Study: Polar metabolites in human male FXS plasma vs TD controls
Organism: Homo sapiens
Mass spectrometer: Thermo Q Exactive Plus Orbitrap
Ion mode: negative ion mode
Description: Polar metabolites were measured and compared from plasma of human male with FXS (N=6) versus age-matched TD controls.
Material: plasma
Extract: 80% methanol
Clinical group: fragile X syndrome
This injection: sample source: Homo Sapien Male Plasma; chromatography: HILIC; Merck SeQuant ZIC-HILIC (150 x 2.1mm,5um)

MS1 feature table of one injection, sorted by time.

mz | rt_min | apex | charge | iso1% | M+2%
100.003 | 1.14 | 1.1e5 | - | - | -
213.078 | 1.14 | 9.7e4 | - | - | -
180.077 | 1.14 | 9.5e4 | - | - | -
137.046 | 1.14 | 9.2e4 | - | - | -
123.066 | 1.14 | 8.8e4 | - | - | -
187.073 | 1.14 | 7.7e4 | - | - | -
72.008 | 1.14 | 7.1e4 | - | - | -
170.046 | 1.14 | 6.4e4 | - | - | -
118.926 | 1.17 | 6.7e4 | - | - | -
196.903 | 1.19 | 8.6e4 | - | - | -
130.050 | 1.19 | 7.7e4 | - | - | -
93.044 | 1.19 | 7.5e4 | - | - | -
143.070 | 1.19 | 6.5e4 | - | - | -
174.961 | 1.19 | 6.4e4 | - | - | -
201.089 | 1.22 | 7.5e4 | - | - | -
134.972 | 1.22 | 6.9e4 | - | - | -
197.083 | 1.27 | 8.5e4 | - | - | -
149.054 | 1.27 | 6.7e4 | - | - | -
94.976 | 1.27 | 6.5e4 | - | - | -
235.953 | 1.27 | 6.5e4 | - | - | -
148.039 | 1.27 | 6.5e4 | - | - | -
95.013 | 1.29 | 9.1e4 | - | - | -
149.994 | 1.31 | 8.2e4 | - | - | -
154.061 | 1.36 | 7.4e4 | - | - | -
149.071 | 1.36 | 7.3e4 | - | - | -
141.029 | 1.36 | 6.5e4 | - | - | -
154.050 | 1.36 | 6.5e4 | - | - | -
187.006 | 1.41 | 6.9e4 | - | - | -
172.051 | 1.43 | 1.0e5 | - | - | -
218.068 | 1.43 | 9.2e4 | - | - | -
178.073 | 1.43 | 8.4e4 | - | - | -
189.089 | 1.43 | 7.9e4 | - | - | -
119.043 | 1.43 | 7.6e4 | - | - | -
218.104 | 1.43 | 7.1e4 | - | - | -
187.073 | 1.43 | 6.9e4 | - | - | -
109.028 | 1.43 | 6.5e4 | - | - | -
120.065 | 1.46 | 4.4e5 | - | - | -
217.073 | 1.46 | 8.2e4 | - | - | -
94.040 | 1.46 | 7.7e4 | - | - | -
187.098 | 1.46 | 6.8e4 | - | - | -
105.018 | 1.48 | 6.5e4 | - | - | -
154.050 | 1.51 | 6.8e4 | - | - | -
170.081 | 1.53 | 7.2e4 | - | - | -
75.007 | 1.56 | 7.7e5 | - | - | -
100.998 | 1.56 | 7.7e4 | - | - | -
157.086 | 1.60 | 8.9e4 | - | - | -
94.976 | 1.60 | 7.1e4 | - | - | -
93.045 | 1.63 | 8.4e4 | - | - | -
127.039 | 1.63 | 7.4e4 | - | - | -
149.054 | 1.63 | 6.5e4 | - | - | -
187.006 | 1.68 | 7.9e4 | - | - | -
103.998 | 1.68 | 6.3e4 | - | - | -
240.979 | 1.70 | 1.1e5 | - | - | -
196.062 | 1.72 | 1.8e5 | - | - | -
115.014 | 1.72 | 1.8e5 | - | - | -
211.073 | 1.72 | 1.6e5 | - | - | -
205.073 | 1.72 | 1.6e5 | - | - | -
84.027 | 1.72 | 1.2e5 | - | - | -
108.032 | 1.72 | 1.0e5 | - | - | -
203.057 | 1.72 | 9.5e4 | - | - | -
201.089 | 1.72 | 9.5e4 | - | - | -
137.071 | 1.72 | 8.7e4 | - | - | -
189.041 | 1.72 | 8.5e4 | - | - | -
218.104 | 1.72 | 8.4e4 | - | - | -
126.030 | 1.72 | 7.9e4 | - | - | -
280.125 | 1.73 | 1.1e5 | - | - | -
172.062 | 1.75 | 4.5e5 | - | - | -
158.046 | 1.75 | 2.8e5 | - | - | -
214.073 | 1.75 | 2.7e5 | - | - | -
161.082 | 1.75 | 2.6e5 | - | - | -
201.078 | 1.75 | 2.4e5 | - | - | -
174.067 | 1.75 | 2.1e5 | - | - | -
156.056 | 1.75 | 1.9e5 | - | - | -
228.089 | 1.75 | 1.8e5 | - | - | -
147.030 | 1.75 | 1.7e5 | - | - | -
188.057 | 1.75 | 1.6e5 | - | - | -
182.046 | 1.75 | 1.4e5 | - | - | -
230.105 | 1.75 | 1.3e5 | - | - | -
224.094 | 1.75 | 1.2e5 | - | - | -
223.073 | 1.75 | 1.1e5 | - | - | -
170.046 | 1.75 | 1.1e5 | - | - | -
172.051 | 1.75 | 1.0e5 | - | - | -
215.093 | 1.75 | 1.0e5 | - | - | -
104.024 | 1.75 | 1.0e5 | - | - | -
158.054 | 1.75 | 9.0e4 | - | - | -
137.046 | 1.75 | 8.7e4 | - | - | -
95.060 | 1.75 | 8.0e4 | - | - | -
213.078 | 1.75 | 8.0e4 | - | - | -
190.062 | 1.75 | 7.9e4 | - | - | -
187.073 | 1.75 | 7.6e4 | - | - | -
240.100 | 1.75 | 7.5e4 | - | - | -
106.048 | 1.75 | 6.4e4 | - | - | -
332.174 | 1.75 | 2.1e5 | 2 | 45 | -
639.271 | 1.75 | 1.7e5 | - | - | -
513.166 | 1.75 | 1.5e5 | - | - | -
317.022 | 1.75 | 1.4e5 | 2 | 36 | -
255.100 | 1.75 | 1.1e5 | - | - | -
635.051 | 1.75 | 6.3e4 | - | - | -
321.211 | 1.77 | 2.7e5 | - | - | -
499.150 | 1.77 | 2.3e5 | - | - | -
485.134 | 1.77 | 1.7e5 | 1 | 29 | -
176.082 | 1.77 | 1.4e5 | - | - | -
647.249 | 1.77 | 1.1e5 | - | - | -
188.094 | 1.77 | 1.1e5 | - | - | -
177.041 | 1.77 | 1.1e5 | - | - | -
509.331 | 1.77 | 8.3e4 | - | - | -
484.306 | 1.78 | 4.3e5 | 1 | 28 | -
634.297 | 1.78 | 1.7e5 | - | - | -
498.931 | 1.80 | 2.9e5 | - | - | -
417.211 | 1.80 | 2.2e5 | - | - | -
266.225 | 1.80 | 1.4e5 | - | - | -
279.164 | 1.80 | 1.1e5 | - | - | -
337.206 | 1.80 | 1.0e5 | - | - | -
172.070 | 1.80 | 1.0e5 | - | - | -
534.303 | 1.80 | 6.4e5 | 1 | 29 | -
584.300 | 1.80 | 4.6e5 | 1 | 32 | -
279.735 | 1.80 | 3.2e5 | - | - | -
309.174 | 1.80 | 2.9e5 | - | - | -
398.937 | 1.80 | 2.0e5 | - | - | -
489.278 | 1.80 | 1.5e5 | - | - | -
280.743 | 1.80 | 9.5e4 | - | - | -
285.717 | 1.80 | 8.7e4 | - | - | -
433.141 | 1.80 | 8.1e4 | - | - | -
397.227 | 1.80 | 6.9e4 | - | - | -
559.474 | 1.82 | 7.5e5 | - | - | -
251.202 | 1.82 | 7.1e5 | 2 | 30 | -
288.239 | 1.82 | 5.1e5 | - | - | -
264.210 | 1.82 | 3.5e5 | - | - | -
754.297 | 1.82 | 3.4e5 | - | - | -
386.949 | 1.82 | 3.2e5 | - | - | -
288.740 | 1.82 | 3.1e5 | - | - | -
365.343 | 1.82 | 2.4e5 | - | - | -
277.720 | 1.82 | 2.4e5 | - | - | -
282.220 | 1.82 | 2.0e5 | - | - | -
857.520 | 1.82 | 1.9e5 | - | - | -
353.201 | 1.82 | 1.7e5 | - | - | -
421.227 | 1.82 | 1.7e5 | - | - | -
257.202 | 1.82 | 1.6e5 | - | - | -
263.202 | 1.82 | 1.4e5 | - | - | -
433.215 | 1.82 | 1.3e5 | - | - | -
367.231 | 1.82 | 1.2e5 | - | - | -
396.971 | 1.82 | 6.4e5 | 1 | 20 | 62
555.443 | 1.82 | 5.8e5 | - | - | -
530.030 | 1.82 | 4.0e5 | - | - | -
274.223 | 1.82 | 3.8e5 | 2 | 45 | -
539.100 | 1.82 | 2.9e5 | - | - | -
531.443 | 1.82 | 2.8e5 | 1 | 47 | -
289.247 | 1.82 | 2.7e5 | 2 | 32 | -
591.391 | 1.82 | 2.5e5 | 1 | 38 | -
353.216 | 1.82 | 2.4e5 | - | - | -
261.215 | 1.82 | 2.3e5 | - | - | -
353.343 | 1.82 | 1.9e5 | - | - | -
479.284 | 1.82 | 1.9e5 | - | - | -
661.440 | 1.82 | 1.7e5 | 1 | 52 | -
555.463 | 1.82 | 1.6e5 | - | - | -
367.358 | 1.82 | 1.5e5 | - | - | -
532.026 | 1.82 | 1.5e5 | - | - | -
395.390 | 1.82 | 1.1e5 | - | - | -
381.247 | 1.82 | 1.1e5 | - | - | -
462.964 | 1.82 | 1.1e5 | - | - | -
533.458 | 1.82 | 1.0e5 | - | - | -
580.503 | 1.82 | 9.2e4 | - | - | -
250.194 | 1.84 | 7.8e5 | 2 | 37 | -
577.485 | 1.84 | 5.3e5 | - | - | -
309.280 | 1.84 | 4.9e5 | 1 | 26 | -
529.427 | 1.84 | 4.2e5 | - | - | -
395.190 | 1.84 | 3.9e5 | 1 | 27 | -
238.194 | 1.84 | 3.0e5 | - | - | -
249.186 | 1.84 | 2.9e5 | - | - | -
312.291 | 1.84 | 2.6e5 | - | - | -
329.249 | 1.84 | 2.5e5 | - | - | -
429.374 | 1.84 | 2.5e5 | - | - | -
237.688 | 1.84 | 2.2e5 | - | - | -
331.264 | 1.84 | 2.2e5 | - | - | -
321.174 | 1.84 | 2.1e5 | - | - | -
505.427 | 1.84 | 2.1e5 | - | - | -
252.210 | 1.84 | 2.0e5 | - | - | -
275.231 | 1.84 | 1.9e5 | - | - | -
393.374 | 1.84 | 1.3e5 | - | - | -
418.974 | 1.84 | 8.2e4 | - | - | -
383.987 | 1.85 | 7.5e5 | 1 | 24 | 70
260.207 | 1.85 | 7.0e5 | 2 | 39 | -
549.453 | 1.85 | 5.0e5 | - | - | -
247.199 | 1.85 | 4.0e5 | - | - | -
307.264 | 1.85 | 3.9e5 | - | - | -
547.438 | 1.85 | 3.5e5 | 1 | 49 | -
272.207 | 1.85 | 3.5e5 | - | - | -
545.422 | 1.85 | 3.4e5 | - | - | -
323.169 | 1.85 | 3.0e5 | - | - | -
565.448 | 1.85 | 2.9e5 | 1 | 44 | -
273.215 | 1.85 | 2.5e5 | - | - | -
567.464 | 1.85 | 2.2e5 | - | - | -
561.490 | 1.85 | 2.2e5 | 1 | 45 | -
285.215 | 1.85 | 2.0e5 | - | - | -
415.359 | 1.85 | 1.7e5 | - | - | -
337.185 | 1.85 | 1.5e5 | - | - | -
527.411 | 1.85 | 1.5e5 | - | - | -
300.263 | 1.85 | 1.5e5 | - | - | -
281.213 | 1.85 | 1.4e5 | - | - | -
247.909 | 1.85 | 1.3e5 | - | - | -
